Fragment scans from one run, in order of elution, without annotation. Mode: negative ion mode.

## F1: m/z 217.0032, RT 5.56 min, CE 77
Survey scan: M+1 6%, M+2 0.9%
Mz 59.014; intensity 100.00 / Mz 174.993; intensity 32.67 / Mz 217.004; intensity 8.61

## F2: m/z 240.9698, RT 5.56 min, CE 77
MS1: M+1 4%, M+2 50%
Mz 59.014; intensity 100.00 / Mz 158.299; intensity 6.56 / Mz 52.849; intensity 6.20 /
Mz 62.130; intensity 5.59 / Mz 61.892; intensity 5.47

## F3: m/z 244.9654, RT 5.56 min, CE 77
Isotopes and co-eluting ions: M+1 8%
Mz 59.014; intensity 100.00 / Mz 97.176; intensity 17.94 / Mz 198.905; intensity 17.79 /
Mz 95.132; intensity 17.53 / Mz 139.509; intensity 15.59 / Mz 137.214; intensity 15.14 /
Mz 152.467; intensity 14.92 / Mz 59.694; intensity 14.43

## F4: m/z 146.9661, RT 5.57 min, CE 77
Mz 61.988; intensity 100.00

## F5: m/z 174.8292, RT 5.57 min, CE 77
Mz 174.829; intensity 100.00 / Mz 72.812; intensity 15.06

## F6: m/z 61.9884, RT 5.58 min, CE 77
Mz 61.988; intensity 100.00 / Mz 45.994; intensity 6.35

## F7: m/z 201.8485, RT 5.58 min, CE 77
Mz 61.988; intensity 100.00 / Mz 59.014; intensity 48.39 / Mz 60.018; intensity 9.15 /
Mz 133.006; intensity 6.67 / Mz 199.800; intensity 5.54

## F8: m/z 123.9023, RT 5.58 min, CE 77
Mz 123.902; intensity 100.00 / Mz 89.486; intensity 7.28 / Mz 90.166; intensity 6.99

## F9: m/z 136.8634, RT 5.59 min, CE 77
Mz 136.863; intensity 100.00 / Mz 90.096; intensity 19.40

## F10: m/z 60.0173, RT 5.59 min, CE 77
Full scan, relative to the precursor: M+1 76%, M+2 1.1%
Mz 60.017; intensity 100.00

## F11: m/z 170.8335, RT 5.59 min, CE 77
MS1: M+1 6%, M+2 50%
Mz 170.834; intensity 100.00 / Mz 51.768; intensity 3.65 / Mz 50.143; intensity 3.61 /
Mz 115.659; intensity 3.48

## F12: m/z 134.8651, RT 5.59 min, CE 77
Mz 134.866; intensity 100.00 / Mz 92.580; intensity 2.11 / Mz 44.797; intensity 2.08 /
Mz 66.543; intensity 2.08 / Mz 128.559; intensity 2.07 / Mz 103.116; intensity 1.96 /
Mz 59.371; intensity 1.91 / Mz 64.433; intensity 1.81

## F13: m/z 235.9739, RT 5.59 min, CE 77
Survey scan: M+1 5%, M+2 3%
Mz 59.014; intensity 100.00 / Mz 115.107; intensity 8.92 / Mz 122.398; intensity 8.57 /
Mz 57.163; intensity 8.13 / Mz 103.324; intensity 8.01 / Mz 55.277; intensity 7.91 /
Mz 77.790; intensity 7.90 / Mz 53.823; intensity 7.84

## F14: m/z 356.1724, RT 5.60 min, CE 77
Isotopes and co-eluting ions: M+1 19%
Mz 290.167; intensity 100.00 / Mz 173.832; intensity 84.13 / Mz 153.821; intensity 80.66 /
Mz 102.692; intensity 75.10 / Mz 60.294; intensity 73.63 / Mz 87.801; intensity 72.07

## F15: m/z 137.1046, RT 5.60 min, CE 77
Mz 137.105; intensity 100.00 / Mz 136.863; intensity 2.02 / Mz 137.126; intensity 1.13 /
Mz 137.077; intensity 1.01 / Mz 137.068; intensity 0.56

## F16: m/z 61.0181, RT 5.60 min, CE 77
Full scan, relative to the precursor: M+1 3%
Mz 61.018; intensity 100.00

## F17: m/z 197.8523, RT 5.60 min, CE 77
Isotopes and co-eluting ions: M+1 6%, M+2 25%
Mz 61.988; intensity 100.00 / Mz 45.994; intensity 4.82 / Mz 197.853; intensity 4.15

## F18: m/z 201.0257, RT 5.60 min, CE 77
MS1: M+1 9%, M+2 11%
Mz 59.014; intensity 100.00 / Mz 201.026; intensity 5.22 / Mz 157.037; intensity 5.22 /
Mz 61.989; intensity 5.01

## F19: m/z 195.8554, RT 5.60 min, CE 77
Mz 61.988; intensity 100.00

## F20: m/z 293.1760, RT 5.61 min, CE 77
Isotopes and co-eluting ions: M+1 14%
Mz 221.155; intensity 100.00 / Mz 236.106; intensity 60.89 / Mz 220.147; intensity 52.25 /
Mz 192.118; intensity 7.45 / Mz 293.180; intensity 5.22 / Mz 71.014; intensity 5.06 /
Mz 110.044; intensity 4.21

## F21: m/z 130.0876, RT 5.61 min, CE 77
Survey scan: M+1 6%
Mz 130.088; intensity 100.00 / Mz 78.022; intensity 0.64

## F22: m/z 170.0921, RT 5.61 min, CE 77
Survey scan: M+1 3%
Mz 153.065; intensity 100.00 / Mz 170.092; intensity 56.45 / Mz 72.009; intensity 44.80 /
Mz 109.076; intensity 11.60

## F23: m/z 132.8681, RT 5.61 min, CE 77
Mz 132.868; intensity 100.00 / Mz 56.492; intensity 2.47 / Mz 120.282; intensity 2.39 /
Mz 81.227; intensity 2.14 / Mz 52.541; intensity 1.90 / Mz 58.744; intensity 1.84 /
Mz 53.444; intensity 1.80

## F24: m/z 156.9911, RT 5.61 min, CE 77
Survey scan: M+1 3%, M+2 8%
Mz 59.014; intensity 100.00 / Mz 116.822; intensity 7.82

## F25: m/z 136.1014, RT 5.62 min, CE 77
Mz 136.101; intensity 100.00 / Mz 54.965; intensity 3.16 / Mz 61.831; intensity 3.15 /
Mz 58.314; intensity 3.04

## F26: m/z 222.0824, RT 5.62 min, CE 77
Mz 61.988; intensity 100.00 / Mz 123.902; intensity 42.55 / Mz 67.996; intensity 7.62 /
Mz 215.068; intensity 6.81 / Mz 100.982; intensity 6.30

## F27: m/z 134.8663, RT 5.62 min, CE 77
Mz 134.866; intensity 100.00 / Mz 131.958; intensity 1.83 / Mz 111.856; intensity 1.68

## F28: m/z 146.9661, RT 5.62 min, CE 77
Mz 61.988; intensity 100.00

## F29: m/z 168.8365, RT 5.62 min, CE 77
Mz 168.837; intensity 100.00 / Mz 73.254; intensity 7.75 / Mz 74.903; intensity 7.28 /
Mz 151.400; intensity 7.09 / Mz 72.010; intensity 6.96 / Mz 45.309; intensity 6.07

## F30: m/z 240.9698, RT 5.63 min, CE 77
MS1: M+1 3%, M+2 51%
Mz 59.014; intensity 100.00 / Mz 90.097; intensity 9.23 / Mz 61.988; intensity 7.47

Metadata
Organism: Escherichia coli
Instrument: Thermo Orbitrap Exploris 240
Treatment: untreated growth control
Material: bacterial cell pellet
Strain: clinical isolate
Time: 2 h
Dataset: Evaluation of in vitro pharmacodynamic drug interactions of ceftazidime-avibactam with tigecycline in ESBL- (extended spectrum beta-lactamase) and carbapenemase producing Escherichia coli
